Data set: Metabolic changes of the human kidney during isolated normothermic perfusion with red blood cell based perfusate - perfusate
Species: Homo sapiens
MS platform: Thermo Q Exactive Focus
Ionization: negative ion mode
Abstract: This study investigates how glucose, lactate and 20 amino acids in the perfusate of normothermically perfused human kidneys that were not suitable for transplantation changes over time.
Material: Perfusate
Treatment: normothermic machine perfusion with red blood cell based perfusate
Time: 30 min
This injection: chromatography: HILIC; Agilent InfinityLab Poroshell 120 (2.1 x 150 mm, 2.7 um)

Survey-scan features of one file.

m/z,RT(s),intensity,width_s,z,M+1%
145.050,90,2.4e5,2,-,-
295.227,90,2.3e5,2,-,-
309.172,90,2.1e5,5,-,-
447.348,90,2.1e5,2,-,-
183.139,90,2.0e5,2,-,-
169.087,90,1.7e5,5,-,-
537.415,90,1.7e5,2,-,-
465.358,90,1.6e5,1,-,-
493.389,90,1.5e5,1,-,-
248.080,90,1.5e5,2,-,-
222.315,90,1.5e5,2,-,-
299.370,90,1.5e5,2,-,-
229.144,90,1.4e5,2,-,-
495.406,90,1.3e5,2,-,-
220.146,90,1.3e5,2,-,-
211.134,90,1.2e5,8,-,-
575.468,90,1.2e5,2,-,-
463.342,90,1.2e5,2,-,-
185.082,90,1.2e5,3,-,-
167.108,90,1.2e5,1,-,-
439.343,90,1.2e5,1,-,-
249.150,90,1.1e5,2,-,-
517.389,90,1.1e5,1,-,-
229.181,90,1.1e5,1,-,-
309.156,90,1.1e5,2,-,-
155.071,90,1.1e5,4,-,-
271.155,90,1.0e5,2,-,-
183.103,90,9.7e4,3,-,-
244.137,90,9.7e4,2,-,-
226.987,90,9.6e4,2,-,-
577.483,90,8.9e4,2,-,-
591.461,90,8.8e4,2,-,-
209.118,90,8.3e4,3,-,-
258.153,90,7.8e4,1,-,-
137.024,90,7.7e4,2,-,-
237.149,90,7.5e4,4,-,-
573.451,90,7.5e4,2,-,-
217.144,90,7.0e4,2,-,-
213.113,90,6.7e4,2,-,-
173.072,90,6.5e4,26,-,-
257.139,90,6.4e4,2,-,-
133.992,90,6.4e4,4,-,-
243.196,90,2.3e5,2,-,-
330.091,90,2.0e5,3,-,-
145.114,90,2.0e5,2,-,-
246.117,90,1.8e5,2,-,-
143.153,90,1.7e5,2,-,-
287.222,90,1.6e5,2,-,-
173.118,90,1.4e5,3,-,-
329.233,90,1.3e5,2,-,-
181.087,90,1.2e5,2,-,-
155.108,90,8.3e4,2,-,-
158.090,90,7.3e4,3,-,-
160.893,90,6.1e4,4,-,-
233.039,90,2.5e5,3,-,-
183.015,90,2.4e5,3,-,-
145.112,90,2.3e5,3,-,-
287.082,90,1.3e5,10,-,-
143.063,90,1.3e5,2,-,-
143.021,90,6.9e4,16,-,-
143.061,91,1.5e5,3,-,-
96.976,91,1.2e5,3,-,-
98.972,91,7.6e4,2,-,-
288.074,91,1.5e5,12,-,-
147.066,91,7.3e4,13,-,-
75.009,91,7.1e4,18,-,-
183.066,91,3.1e4,5,-,-
137.036,91,1.1e5,17,-,-
370.060,91,8.0e4,19,-,-
239.033,91,7.6e4,10,-,-
308.060,91,7.5e4,33,-,-
186.077,91,7.5e4,17,-,-
167.983,91,3.2e4,15,-,-
236.870,91,3.2e4,9,-,-
99.006,92,1.3e5,15,-,-
125.900,92,1.1e5,9,-,-
234.872,92,6.1e4,7,-,-
127.897,92,5.9e4,16,-,-
114.020,92,4.2e4,8,-,-
242.873,92,3.4e4,9,-,-
101.981,92,3.3e4,11,-,-
156.991,92,2.3e5,23,-,-
117.019,92,5.2e4,13,-,-
214.047,92,4.7e4,5,-,-
83.025,93,5.3e4,11,-,-
235.953,93,4.6e4,12,-,-
157.976,93,3.6e4,24,-,-
283.078,93,3.1e4,3,-,-
247.990,93,1.0e5,13,-,-
169.025,93,4.7e4,10,-,-
123.027,93,4.3e4,12,-,-
304.078,93,5.6e4,5,-,-
239.871,93,3.8e4,7,-,-
147.946,94,6.8e4,11,-,-
182.009,94,5.0e4,9,-,-
244.897,94,3.6e4,3,-,-
159.869,94,7.1e4,13,-,-
183.004,94,4.5e4,9,-,-
254.961,94,3.4e4,14,-,-
157.872,95,3.0e5,13,-,-
368.081,95,1.3e5,14,-,-
146.908,95,1.2e5,12,-,-
428.103,95,7.6e4,13,-,-
179.918,95,7.0e4,11,-,-
218.876,95,3.6e4,4,-,-
92.034,95,8.0e4,32,-,-
149.944,95,4.0e4,10,-,-
224.062,95,3.7e4,10,-,-
204.981,95,3.6e4,8,-,-
113.022,95,1.1e5,17,-,-
149.000,95,6.4e4,10,-,-
116.071,95,4.9e4,21,-,-
204.132,96,6.0e4,7,-,-
176.817,96,1.4e5,12,-,-
181.087,96,9.8e4,6,-,-
133.087,96,3.2e4,7,-,-
122.024,96,3.1e4,6,-,-
145.112,96,2.0e5,6,-,-
143.153,96,1.7e5,5,-,-
101.024,96,1.2e5,20,-,-
121.039,96,1.0e5,25,-,-
148.907,96,6.5e4,10,-,-
162.982,96,5.0e4,28,-,-
301.041,96,4.8e4,5,-,-
181.917,96,4.6e4,9,-,-
287.222,96,4.4e4,5,-,-
172.991,96,3.6e4,9,-,-
472.166,96,3.6e4,5,-,-
169.849,96,3.5e4,9,-,-
119.069,96,3.4e4,21,-,-
349.098,96,3.3e4,17,-,-
225.111,97,2.9e5,6,-,-
255.055,97,1.7e5,6,1,16
143.155,97,1.3e5,6,-,-
158.090,97,1.0e5,6,-,-
180.813,97,1.0e5,12,-,-
490.177,97,7.0e4,5,-,-
348.104,97,6.7e4,8,-,-
105.019,97,6.0e4,32,-,-
518.161,97,4.8e4,3,-,-
384.023,97,3.7e4,15,-,-
181.009,97,5.4e4,13,-,-
201.822,97,5.1e4,9,-,-
232.979,97,4.1e4,14,-,-
123.012,97,4.1e4,18,-,-
180.957,97,3.3e4,12,-,-
178.815,97,2.0e5,15,-,-
185.996,97,4.1e4,17,-,-
163.076,97,4.0e4,14,-,-
111.000,97,3.4e4,21,-,-
259.028,98,1.3e5,9,-,-
236.971,98,1.1e5,19,-,-
201.113,98,1.0e5,6,-,-
235.973,98,9.8e4,16,-,-
139.113,98,7.1e4,5,-,-
213.111,98,3.9e4,5,-,-
201.077,98,3.5e4,9,-,-
234.976,98,2.8e5,19,-,-
127.001,98,2.0e5,21,-,-
242.176,98,1.8e5,5,1,17
319.212,98,1.7e5,4,1,21
332.084,98,9.8e4,19,-,-
319.140,98,7.6e4,5,-,-
446.188,98,6.6e4,5,-,-
85.029,98,6.2e4,24,-,-
223.020,98,5.2e4,16,-,-
145.087,98,4.5e4,13,-,-
244.119,98,4.3e4,5,-,-
142.917,98,4.3e4,18,-,-
242.007,98,4.2e4,16,-,-
226.114,98,4.1e4,6,-,-
199.823,98,3.9e4,7,-,-
300.094,98,3.6e4,15,-,-
160.914,98,3.6e4,14,-,-
188.075,98,3.5e4,3,-,-
231.160,98,3.3e4,6,-,-
127.076,98,3.2e4,5,-,-
103.040,99,1.6e5,18,-,-
153.055,99,7.5e4,5,-,-
174.059,99,5.7e4,6,-,-
268.031,99,4.7e4,9,-,-
123.989,99,6.7e4,15,-,-
186.121,99,4.7e4,7,-,-
147.004,99,4.0e4,16,-,-
163.008,99,3.7e4,23,-,-
143.062,99,1.2e5,5,-,-
360.115,99,8.7e4,16,-,-
119.000,99,3.5e4,24,-,-
392.042,100,3.1e4,11,-,-
180.999,100,4.5e4,16,-,-
217.878,101,7.4e4,4,-,-
244.897,101,4.4e4,4,-,-
164.056,102,4.5e4,18,-,-
115.004,102,2.1e5,21,-,-
190.859,102,1.5e5,8,-,-
125.900,102,8.6e4,12,-,-
192.856,102,9.6e4,6,-,-
130.087,102,9.4e4,34,-,-
247.892,102,5.1e4,4,-,-
140.919,102,4.7e4,18,-,-
